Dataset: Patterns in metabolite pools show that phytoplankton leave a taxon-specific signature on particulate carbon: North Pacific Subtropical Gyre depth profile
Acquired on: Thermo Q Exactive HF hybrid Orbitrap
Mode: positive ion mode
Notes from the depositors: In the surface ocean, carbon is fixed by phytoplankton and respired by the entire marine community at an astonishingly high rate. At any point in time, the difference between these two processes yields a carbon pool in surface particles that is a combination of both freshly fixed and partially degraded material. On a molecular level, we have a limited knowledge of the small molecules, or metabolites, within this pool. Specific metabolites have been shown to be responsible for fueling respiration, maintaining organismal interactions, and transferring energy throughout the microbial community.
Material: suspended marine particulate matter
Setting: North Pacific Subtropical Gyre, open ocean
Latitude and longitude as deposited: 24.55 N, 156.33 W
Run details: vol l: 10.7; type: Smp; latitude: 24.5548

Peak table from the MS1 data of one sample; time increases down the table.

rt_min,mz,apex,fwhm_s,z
4.92,151.055,3.2e5,5,2
4.92,442.229,8.7e4,2,-
4.92,265.055,7.6e4,5,-
4.92,182.108,5.1e5,5,1
4.92,171.568,5.0e5,5,2
4.92,180.094,2.1e5,6,-
4.92,318.182,1.2e5,3,1
4.93,134.090,6.1e5,5,-
4.93,133.084,3.1e5,5,-
4.93,317.075,1.2e5,4,-
4.93,301.102,5.9e4,4,-
4.93,277.056,5.8e4,5,-
4.94,180.096,2.5e5,5,-
4.94,306.081,1.3e5,5,-
4.94,172.070,6.1e4,5,-
4.95,136.100,1.2e5,6,-
4.95,383.680,6.7e4,2,2
4.95,151.556,5.1e4,5,-
4.96,366.203,8.1e4,3,-
4.97,150.085,1.5e5,5,-
4.97,123.097,7.4e4,5,-
4.97,152.098,6.3e4,6,-
4.97,344.255,6.3e4,3,-
4.98,336.192,9.9e4,3,-
4.98,231.117,1.3e5,2,-
4.98,123.046,5.4e4,5,-
4.98,169.102,5.0e4,5,-
4.99,313.155,2.9e5,3,1
4.99,352.714,6.1e4,2,-
5.00,111.044,7.3e5,1,-
5.00,129.055,6.8e5,3,-
5.00,99.045,4.8e5,1,-
5.00,115.039,4.7e5,1,-
5.00,145.050,3.4e5,1,-
5.00,141.047,2.7e5,3,-
5.00,113.024,2.4e5,1,-
5.00,126.055,1.6e5,2,-
5.00,110.061,1.3e5,1,-
5.00,96.045,1.1e5,2,-
5.00,128.071,8.0e4,2,-
5.00,401.179,6.6e4,3,-
5.00,177.055,5.2e4,5,-
5.00,608.386,5.1e4,3,-
5.00,396.224,7.5e4,3,-
5.01,135.097,4.2e5,4,-
5.01,187.133,5.6e4,3,-
5.02,537.253,5.2e5,3,1
5.02,515.271,3.9e5,3,1
5.02,560.329,3.1e5,3,1
5.02,368.161,1.2e5,3,1
5.02,391.227,8.4e4,3,2
5.02,277.112,5.6e4,3,-
5.03,111.021,2.6e5,2,-
5.04,318.211,9.1e4,2,2
5.04,428.250,5.5e4,2,-
5.04,512.964,5.8e4,3,3
5.06,123.046,4.9e4,3,-
5.08,111.021,2.9e5,2,-
5.08,123.046,5.0e4,2,-
5.10,642.804,5.6e4,3,2
5.10,350.208,8.5e4,3,-
5.11,489.936,1.3e5,3,3
5.11,197.154,1.0e5,22,-
5.12,245.139,2.3e5,3,1
5.12,195.082,1.3e5,5,1
5.12,227.128,8.6e4,3,-
5.12,285.131,7.7e4,3,-
5.13,111.044,5.9e5,1,-
5.13,129.055,3.8e5,3,-
5.13,115.039,3.4e5,1,-
5.13,145.050,2.5e5,1,-
5.13,109.029,2.5e5,2,-
5.13,123.056,2.4e5,1,-
5.13,113.024,2.3e5,1,-
5.13,99.045,2.2e5,1,-
5.13,143.034,1.9e5,2,-
5.13,167.107,1.4e5,4,-
5.13,126.055,9.7e4,1,-
5.13,149.096,7.1e4,4,-
5.16,264.492,7.1e4,4,3
5.17,401.229,6.3e4,3,2
5.18,480.601,2.9e5,3,3
5.18,318.182,1.6e5,3,1
5.18,371.132,9.3e4,3,-
5.18,366.176,8.0e4,2,-
5.18,505.226,6.2e4,2,-
5.18,394.208,5.9e4,3,-
5.18,181.102,7.2e5,1,1
5.18,99.045,3.1e5,1,-
5.18,129.055,3.0e5,2,-
5.18,109.029,2.8e5,1,-
5.18,141.047,2.7e5,2,-
5.18,145.050,1.7e5,1,-
5.18,115.039,1.6e5,1,-
5.18,113.024,1.4e5,1,-
5.18,126.055,1.2e5,1,-
5.18,143.034,1.2e5,2,-
5.18,180.096,1.2e5,1,-
5.18,231.116,1.2e5,1,-
5.18,96.045,7.7e4,2,-
5.18,233.175,5.8e4,3,-
5.18,137.065,5.4e4,2,-
5.18,125.060,5.3e4,1,-
5.18,183.989,5.3e4,27,-
5.18,112.040,5.1e4,3,-
5.18,720.398,5.1e4,3,2
5.22,593.280,5.1e4,2,-
5.25,505.227,5.3e4,3,-
5.25,480.272,9.4e4,3,2
5.27,448.717,1.6e5,3,2
5.27,111.021,2.6e5,1,-
5.27,276.984,1.7e5,3,1
5.27,216.096,7.2e4,19,-
5.28,111.021,3.1e5,3,-
5.30,435.212,5.8e4,3,2
5.30,433.249,1.7e5,3,1
5.31,123.046,6.3e4,18,-
5.31,656.350,8.0e4,2,2
5.33,141.047,1.3e5,3,-
5.33,150.085,1.3e5,3,-
5.34,797.453,8.8e4,3,1
5.34,149.060,1.5e5,4,1
5.34,233.079,1.5e5,3,1
5.34,383.201,1.0e5,2,2
5.34,211.097,7.3e4,3,-
5.34,399.230,5.4e4,3,2
5.36,111.021,3.0e5,4,-
5.36,509.274,8.5e4,3,2
5.36,188.564,1.4e5,17,-
5.37,379.251,6.6e4,3,2
5.39,111.044,3.6e5,1,-
5.39,151.092,1.7e5,5,-
5.39,109.029,1.3e5,2,-
5.39,129.055,1.1e5,2,-
5.39,145.050,7.7e4,1,-
5.39,134.090,7.6e4,1,-
5.39,115.039,7.6e4,2,-
5.39,216.096,6.3e4,5,-
5.39,182.108,5.1e4,1,-
5.39,172.170,1.3e5,4,-
5.39,215.176,5.6e4,4,-
5.40,111.021,2.8e5,3,-
5.42,318.182,1.2e5,3,1
5.43,111.021,2.8e5,7,-
5.43,707.335,6.1e4,2,3
5.44,127.039,3.7e5,1,-
5.44,111.021,2.7e5,1,-
5.45,374.192,1.0e5,3,3
5.46,363.228,6.8e4,3,-
5.46,146.060,8.1e4,4,-
5.46,216.095,5.7e4,19,-
5.47,191.164,6.2e4,5,-
5.48,136.022,2.0e5,24,1
5.48,213.146,6.3e4,4,-
5.48,358.270,7.9e4,3,1
5.48,468.245,7.8e4,3,-
5.48,473.200,7.5e4,3,1
5.49,599.838,1.2e5,3,2
5.50,141.047,1.8e5,3,-
5.50,145.050,7.1e4,5,-
5.50,123.046,5.3e4,3,-
5.52,663.868,3.0e5,3,2
5.54,552.303,6.3e4,9,1
5.54,400.240,7.3e4,2,3
5.56,540.303,5.4e4,5,1
5.57,346.721,5.6e4,4,2
5.58,199.170,1.8e5,8,1
5.59,521.807,1.1e5,3,2
5.59,472.770,6.9e4,5,2
5.59,339.158,6.8e4,2,1
5.60,123.046,5.6e4,6,-
5.60,111.021,2.9e5,7,-
5.60,296.141,7.0e4,3,-
5.61,410.203,3.8e5,3,1
5.61,415.158,3.5e5,3,1
5.61,656.350,2.2e5,3,2
5.61,604.319,1.9e5,3,1
5.61,438.234,9.5e4,3,1
5.61,393.176,9.0e4,3,-
5.61,358.270,6.2e4,3,-
5.62,609.274,8.3e4,3,1
5.62,342.192,5.9e4,3,-
5.63,111.044,5.1e5,1,-
5.63,129.055,3.3e5,3,-
5.63,141.047,3.2e5,1,-
5.63,145.050,1.9e5,1,-
5.63,115.039,1.8e5,1,-
5.63,113.024,1.5e5,1,-
5.63,99.045,1.4e5,1,-
5.63,126.055,1.2e5,1,-
5.63,110.061,1.0e5,1,-
5.63,96.045,9.9e4,1,-
5.63,125.024,8.4e4,3,-
5.63,111.021,3.0e5,3,-
5.65,243.088,9.6e4,2,-
5.66,94.546,8.6e4,6,-
5.66,542.278,7.7e4,2,2
5.66,127.039,3.7e5,1,-
5.66,111.044,8.1e4,1,-
5.67,231.171,3.3e5,3,1
